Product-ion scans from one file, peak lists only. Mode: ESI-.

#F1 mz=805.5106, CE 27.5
111.0088 : 3
111.0816 : 8
167.1075 : 2
195.1389 : 6
247.2069 : 3
277.2174 : 6
291.1965 : 100
292.2001 : 9

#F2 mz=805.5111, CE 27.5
59.0137 : 2
71.0137 : 2
101.0243 : 2
195.1392 : 8
223.1338 : 5
253.0929 : 17
275.2014 : 5
293.2122 : 100
294.2155 : 8

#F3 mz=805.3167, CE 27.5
79.9574 : 4
96.9601 : 100

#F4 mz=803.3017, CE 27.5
79.9574 : 4
96.9601 : 100

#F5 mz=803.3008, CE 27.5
79.9573 : 4
96.9601 : 100

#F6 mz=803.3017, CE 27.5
79.9574 : 4
96.9601 : 100

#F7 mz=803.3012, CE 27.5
79.9573 : 4
96.9601 : 100

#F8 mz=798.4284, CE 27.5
61.9883 : 100

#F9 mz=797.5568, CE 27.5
111.0815 : 12
169.1236 : 4
197.1182 : 50
211.1340 : 5
291.1964 : 16
309.2069 : 100
310.2102 : 8
469.3323 : 12
487.3426 : 81
488.3459 : 11

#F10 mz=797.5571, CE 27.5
71.0501 : 4
96.9603 : 3
97.0296 : 5
171.1025 : 5
197.1183 : 6
291.1964 : 24
309.2068 : 100
310.2108 : 8
487.3427 : 80
488.3458 : 11

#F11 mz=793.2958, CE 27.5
73.0294 : 8
99.0088 : 2
99.9258 : 11
116.9286 : 100
116.9724 : 4
117.0194 : 14
117.9287 : 6
397.1354 : 2

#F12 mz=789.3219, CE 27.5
79.9574 : 4
96.9601 : 100

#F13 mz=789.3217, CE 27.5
79.9574 : 4
96.9601 : 100

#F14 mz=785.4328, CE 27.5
59.0138 : 3
177.1283 : 3
195.1389 : 100
196.1423 : 6
239.1288 : 95
240.1323 : 6

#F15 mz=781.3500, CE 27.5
60.9931 : 17
61.9883 : 2
87.0088 : 3
88.0042 : 3
88.9881 : 100
89.0245 : 21
293.2126 : 4
397.1349 : 3
415.1469 : 2

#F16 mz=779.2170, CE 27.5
59.0138 : 2
135.0452 : 100
136.0485 : 4
297.0977 : 37
298.1010 : 3
341.0873 : 9

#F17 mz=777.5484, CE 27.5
61.9883 : 100

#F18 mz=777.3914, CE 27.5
115.0765 : 2
181.1234 : 6
227.1284 : 2
245.1393 : 3
361.2230 : 100
362.2264 : 9

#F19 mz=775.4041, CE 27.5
61.9881 : 9
78.9591 : 13
96.9600 : 8
209.1181 : 100
227.1285 : 23
235.0817 : 9
253.0927 : 14
293.2123 : 56
445.2068 : 13
775.4070 : 56

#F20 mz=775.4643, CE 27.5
79.9574 : 3
96.9601 : 100

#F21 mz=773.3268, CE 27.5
79.9573 : 4
96.9601 : 100

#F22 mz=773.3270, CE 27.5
79.9574 : 4
96.9601 : 100

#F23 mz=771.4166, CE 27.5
61.9883 : 6
165.1284 : 19
183.1389 : 84
184.1424 : 5
227.1287 : 100
228.1320 : 6

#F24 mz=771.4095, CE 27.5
61.9882 : 22
71.0138 : 40
207.1030 : 21
223.1343 : 75
225.1132 : 16
253.0923 : 22
293.2115 : 67
372.1408 : 14
459.2225 : 15
771.4113 : 100

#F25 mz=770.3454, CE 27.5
61.9883 : 100

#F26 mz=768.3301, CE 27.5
61.9883 : 100

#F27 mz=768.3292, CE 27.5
61.9883 : 100

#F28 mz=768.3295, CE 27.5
59.0138 : 2
61.9883 : 100
311.2226 : 6
397.1348 : 3

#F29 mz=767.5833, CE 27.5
61.9883 : 2
171.1028 : 9
277.2173 : 11
295.2279 : 54
296.2312 : 6
471.3480 : 100
472.3517 : 16

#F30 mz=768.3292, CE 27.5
59.0137 : 2
61.9883 : 100
71.0138 : 2
311.2227 : 6
397.1346 : 3
415.1463 : 2

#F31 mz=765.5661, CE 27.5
110.8989 : 3
113.0973 : 9
293.2121 : 84
294.2151 : 9
471.3475 : 100
472.3514 : 16

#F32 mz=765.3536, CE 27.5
60.9931 : 17
87.0087 : 3
88.0041 : 4
88.9880 : 100
89.0244 : 32
397.1356 : 3

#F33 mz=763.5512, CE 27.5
61.9883 : 2
121.1022 : 4
125.0974 : 2
185.1182 : 6
291.1964 : 86
292.1995 : 7
453.3370 : 6
471.3477 : 100
472.3508 : 16

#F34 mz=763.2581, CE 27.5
59.0138 : 3
135.0452 : 100
136.0486 : 4
297.0978 : 40
298.1010 : 3
341.0873 : 7

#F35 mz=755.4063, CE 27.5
96.9601 : 26
181.1233 : 5
227.1286 : 2
245.1394 : 3
271.0243 : 4
299.0193 : 6
300.0269 : 5
361.2228 : 100
362.2265 : 9

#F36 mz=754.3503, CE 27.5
61.9883 : 100

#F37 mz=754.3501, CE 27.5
61.9883 : 100

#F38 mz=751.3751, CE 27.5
72.9930 : 2
75.0087 : 100
277.2171 : 3
397.1348 : 7
415.1459 : 2

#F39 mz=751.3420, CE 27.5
79.9574 : 3
96.9601 : 100

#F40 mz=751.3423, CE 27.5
79.9574 : 3
96.9601 : 100

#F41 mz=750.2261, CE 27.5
59.0138 : 10
61.9883 : 100
617.2051 : 7

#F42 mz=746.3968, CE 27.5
61.9883 : 100

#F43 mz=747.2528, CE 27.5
59.0138 : 100
473.1845 : 5
512.1342 : 9
526.1494 : 12
527.1558 : 5
601.1954 : 4
614.2021 : 76
615.2051 : 19
646.1935 : 9
747.2526 : 61

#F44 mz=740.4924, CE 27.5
61.9883 : 100
740.4934 : 2

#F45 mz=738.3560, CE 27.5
61.9883 : 100

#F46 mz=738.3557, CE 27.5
61.9883 : 100

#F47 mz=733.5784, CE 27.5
277.2169 : 4
455.3528 : 100
456.3563 : 17

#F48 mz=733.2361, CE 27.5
457.1883 : 14
473.1826 : 13
511.1585 : 11
512.1312 : 20
526.1492 : 15
527.1561 : 16
583.1829 : 11
614.2012 : 100
615.2061 : 47
646.1917 : 12

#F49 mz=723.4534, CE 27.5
59.0138 : 2
69.0346 : 4
79.9573 : 4
96.9601 : 100
181.1233 : 5
185.0092 : 2
307.0458 : 3
307.1396 : 2
361.2231 : 84
362.2265 : 8

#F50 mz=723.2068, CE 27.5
59.0137 : 14
227.1286 : 5
253.0939 : 3
277.2172 : 3
512.1335 : 3
526.1523 : 5
539.3665 : 2
614.2022 : 11
687.2403 : 4
723.2078 : 100

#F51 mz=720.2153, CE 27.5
59.0138 : 4
61.9883 : 100

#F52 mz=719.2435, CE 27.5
79.9573 : 3
96.9601 : 100

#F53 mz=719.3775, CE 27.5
61.9883 : 63
116.9277 : 14
171.1025 : 100
293.2114 : 57
294.1872 : 15
330.0587 : 14
333.8183 : 14
415.3604 : 13
675.7732 : 16
719.3790 : 71

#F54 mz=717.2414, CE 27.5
59.0138 : 100
61.9883 : 25
496.1382 : 15
497.1455 : 10
567.1896 : 11
571.1843 : 9
599.2145 : 33
600.2184 : 9
657.2197 : 16
717.2413 : 89

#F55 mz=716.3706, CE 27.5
61.9883 : 100

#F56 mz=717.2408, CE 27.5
59.0138 : 100
61.9883 : 8
496.1387 : 12
510.1539 : 6
511.1608 : 9
567.1910 : 10
571.1816 : 8
599.2146 : 31
657.2189 : 14
717.2415 : 95

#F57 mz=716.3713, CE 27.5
61.9883 : 100

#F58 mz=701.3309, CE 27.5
61.9882 : 91
71.0139 : 41
78.9590 : 26
96.9605 : 26
171.1026 : 100
174.1657 : 24
189.8308 : 22
223.1336 : 69
311.2218 : 42
701.3253 : 90

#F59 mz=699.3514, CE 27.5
59.0137 : 2
61.9883 : 7
71.0138 : 2
96.9602 : 12
133.0146 : 4
197.0220 : 7
483.3105 : 9
501.3221 : 100
502.3264 : 16
699.3517 : 29

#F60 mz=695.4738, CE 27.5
61.9882 : 6
96.9600 : 5
111.0815 : 12
171.1028 : 5
197.1182 : 47
211.1340 : 5
287.0548 : 8
291.1966 : 22
309.2070 : 100
310.2108 : 9

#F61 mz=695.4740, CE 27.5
59.0137 : 5
61.9883 : 4
96.9601 : 4
111.0817 : 16
169.1228 : 4
197.1183 : 54
211.1340 : 8
291.1965 : 15
309.2070 : 100
310.2097 : 9

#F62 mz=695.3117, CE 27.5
59.0138 : 100
61.9884 : 2
78.9590 : 7
695.3113 : 41

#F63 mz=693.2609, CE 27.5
119.0503 : 92
120.0536 : 4
163.0401 : 100
164.0435 : 4
325.0927 : 18
367.1609 : 3

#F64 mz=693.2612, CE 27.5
59.0137 : 2
96.9599 : 3
119.0502 : 89
120.0535 : 4
135.0453 : 3
163.0400 : 100
164.0435 : 4
325.0927 : 19
367.1595 : 2

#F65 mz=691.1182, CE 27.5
79.9574 : 4
96.9601 : 100
593.1509 : 2

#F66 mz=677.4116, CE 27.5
59.0138 : 3
83.0502 : 6
96.9601 : 4
163.1128 : 5
165.1283 : 3
209.1181 : 100
210.1215 : 6
227.1287 : 62
228.1319 : 3
259.1546 : 6

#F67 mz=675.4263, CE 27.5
59.0138 : 100

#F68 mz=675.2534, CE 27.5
79.9574 : 3
96.9601 : 100

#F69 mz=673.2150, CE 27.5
61.9883 : 4
483.2024 : 4
510.1525 : 8
523.1609 : 4
525.1802 : 4
526.1484 : 11
569.1671 : 10
570.1697 : 3
641.1887 : 6
673.2150 : 100

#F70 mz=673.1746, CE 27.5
117.0346 : 4
119.0502 : 65
121.0296 : 6
134.0372 : 3
163.0400 : 34
185.0218 : 100
186.0253 : 4
325.0927 : 4
347.0744 : 20
673.1741 : 9

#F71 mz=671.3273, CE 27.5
59.0138 : 100
96.9934 : 2
141.0171 : 71
209.1190 : 2
253.0923 : 5
255.0295 : 4
275.0658 : 5
283.0250 : 3
293.2126 : 8
446.0853 : 4

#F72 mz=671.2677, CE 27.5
61.9882 : 5
100.0455 : 3
109.0088 : 3
157.0430 : 3
671.2675 : 100

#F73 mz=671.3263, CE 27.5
59.0138 : 100
71.0139 : 3
141.0170 : 72
171.1033 : 2
209.1178 : 4
253.0928 : 5
275.0610 : 8
293.2130 : 4
653.3560 : 3

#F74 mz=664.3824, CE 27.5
59.0138 : 17
78.9590 : 26
152.9958 : 6
199.1339 : 14
224.0693 : 10
279.1961 : 8
365.2693 : 76
366.2721 : 7
590.3461 : 100
591.3492 : 15

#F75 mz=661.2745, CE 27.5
79.9574 : 3
96.9601 : 100
455.2286 : 4

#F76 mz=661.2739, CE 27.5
59.0138 : 4
71.0138 : 3
79.9573 : 3
96.9601 : 100
455.2283 : 13

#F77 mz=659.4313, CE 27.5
59.0138 : 100
61.9882 : 2

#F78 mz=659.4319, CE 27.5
59.0138 : 100

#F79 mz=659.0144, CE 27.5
59.0138 : 67
174.9923 : 25
192.9584 : 9
201.0254 : 16
217.0028 : 100
218.0058 : 2
359.0143 : 34
360.0168 : 3
374.9917 : 49
517.0037 : 11

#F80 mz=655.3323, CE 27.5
59.0138 : 100
141.0171 : 71
275.0618 : 3
391.1959 : 3
535.2778 : 4

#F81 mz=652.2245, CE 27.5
58.0297 : 10
70.0298 : 4
72.0091 : 3
91.0552 : 3
147.0451 : 20
164.0715 : 55
165.0752 : 2
206.0820 : 100
207.0854 : 5

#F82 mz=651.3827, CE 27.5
57.0346 : 21
61.9884 : 100
70.9753 : 19
146.9650 : 26
152.9969 : 23
322.9231 : 20
615.4056 : 22
629.7159 : 25
638.4068 : 27

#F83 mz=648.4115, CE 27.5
61.9883 : 100

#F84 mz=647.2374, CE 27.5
73.0295 : 7
99.0088 : 3
99.9258 : 10
116.9286 : 100
116.9725 : 8
117.0194 : 13
117.9287 : 4
293.2118 : 4

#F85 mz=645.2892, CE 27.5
61.9884 : 5
71.0138 : 3
79.9573 : 4
96.9601 : 100
207.1024 : 6
209.1183 : 2
225.1126 : 4
253.0926 : 4
461.2023 : 3
645.2870 : 2

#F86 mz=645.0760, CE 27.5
61.9883 : 2
79.9573 : 3
96.9601 : 100

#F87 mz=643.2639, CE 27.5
79.9574 : 3
96.9601 : 100

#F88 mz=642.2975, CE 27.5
61.9883 : 100

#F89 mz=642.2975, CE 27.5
61.9883 : 100

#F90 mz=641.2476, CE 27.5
79.9574 : 4
96.9601 : 100

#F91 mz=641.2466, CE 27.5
61.9883 : 3
71.0138 : 6
79.9574 : 13
80.9651 : 11
94.9809 : 3
96.9601 : 100
225.0072 : 5
471.1535 : 14
527.1799 : 2
641.2454 : 6

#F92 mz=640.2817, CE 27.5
61.9883 : 100

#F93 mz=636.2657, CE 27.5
58.0297 : 10
59.0137 : 2
70.0297 : 5
72.0090 : 4
91.0553 : 3
96.9601 : 2
147.0452 : 19
164.0716 : 53
206.0821 : 100
207.0854 : 4

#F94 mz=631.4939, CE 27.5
277.2170 : 100
278.2206 : 5

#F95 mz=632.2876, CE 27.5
79.9574 : 2
96.9601 : 100

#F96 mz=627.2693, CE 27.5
79.9574 : 3
96.9601 : 100

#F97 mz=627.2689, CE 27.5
79.9574 : 2
96.9601 : 100

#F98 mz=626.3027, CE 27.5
61.9883 : 100
79.9573 : 2
80.9651 : 8
225.0078 : 2

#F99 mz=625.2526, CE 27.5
78.9591 : 5
79.9573 : 4
80.9652 : 2
96.9601 : 100
152.9958 : 3
209.1178 : 3
241.0111 : 2

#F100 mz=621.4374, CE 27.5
61.9883 : 9
78.9589 : 6
96.9603 : 7
133.0143 : 7
135.0454 : 8
291.1950 : 19
293.2123 : 9
309.2067 : 100
310.2108 : 13
311.2231 : 11

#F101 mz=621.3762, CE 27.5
165.1284 : 32
209.1182 : 37
231.1000 : 46
247.2062 : 14
289.1809 : 33
291.1964 : 100
307.1914 : 32
313.1783 : 18
329.1738 : 21
621.3772 : 48

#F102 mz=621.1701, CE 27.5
79.9574 : 3
96.9601 : 100

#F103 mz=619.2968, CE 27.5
59.0137 : 3
60.9931 : 16
87.0086 : 2
88.0039 : 4
88.9881 : 100
89.0244 : 40
575.3459 : 2

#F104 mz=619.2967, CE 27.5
59.0138 : 2
60.9931 : 16
87.0089 : 2
88.0041 : 4
88.9881 : 100
89.0244 : 39
253.0933 : 2
323.2226 : 5

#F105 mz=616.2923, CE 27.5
79.9574 : 2
96.9601 : 100

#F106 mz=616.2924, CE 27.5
79.9574 : 2
96.9601 : 100

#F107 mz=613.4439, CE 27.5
95.0503 : 7
113.0975 : 2
195.1389 : 18
277.2169 : 15
278.1136 : 6
295.2276 : 100
296.2312 : 6
317.2095 : 46
361.1996 : 5
613.4431 : 25

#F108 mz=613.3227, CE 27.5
59.0138 : 52
147.0813 : 2
225.1132 : 100
226.1164 : 3

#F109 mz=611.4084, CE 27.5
53.7239 : 35
70.7897 : 38
70.7931 : 100
128.3683 : 37
145.4334 : 35
147.5725 : 31
265.6237 : 37
305.9145 : 41

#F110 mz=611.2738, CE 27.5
79.9574 : 3
96.9601 : 100

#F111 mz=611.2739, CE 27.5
69.8815 : 2
78.9589 : 2
79.9575 : 4
96.9601 : 100

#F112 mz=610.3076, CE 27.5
61.9883 : 100
78.9591 : 2
80.9650 : 2

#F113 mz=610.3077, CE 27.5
61.9883 : 100
78.9590 : 5
152.9958 : 3

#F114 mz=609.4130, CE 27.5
57.0344 : 4
113.0973 : 11
121.0655 : 3
247.2063 : 2
249.1108 : 3
272.1391 : 3
293.2124 : 49
294.2155 : 3
315.1940 : 100
316.1971 : 6

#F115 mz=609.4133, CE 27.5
95.0502 : 34
195.1390 : 10
223.1337 : 8
246.1232 : 13
275.2012 : 4
278.1133 : 65
293.2122 : 100
294.2151 : 6
315.1939 : 32
609.4123 : 21

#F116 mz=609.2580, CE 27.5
61.9883 : 10
71.0137 : 5
78.9859 : 4
79.9574 : 12
80.9651 : 53
94.9808 : 11
152.9861 : 4
164.9861 : 9
225.0073 : 13
609.2581 : 100

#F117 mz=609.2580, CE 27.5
61.9883 : 13
71.0138 : 5
78.9859 : 5
79.9573 : 9
80.9651 : 57
94.9808 : 13
148.9912 : 5
164.9862 : 11
225.0072 : 15
609.2582 : 100

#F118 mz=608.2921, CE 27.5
61.9883 : 100

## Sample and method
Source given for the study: Boehmeria nivea
Acquired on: Q Exactive
Dataset: Reference metabolome of Boehmeria nivea, several tissues, redundant spectra removed
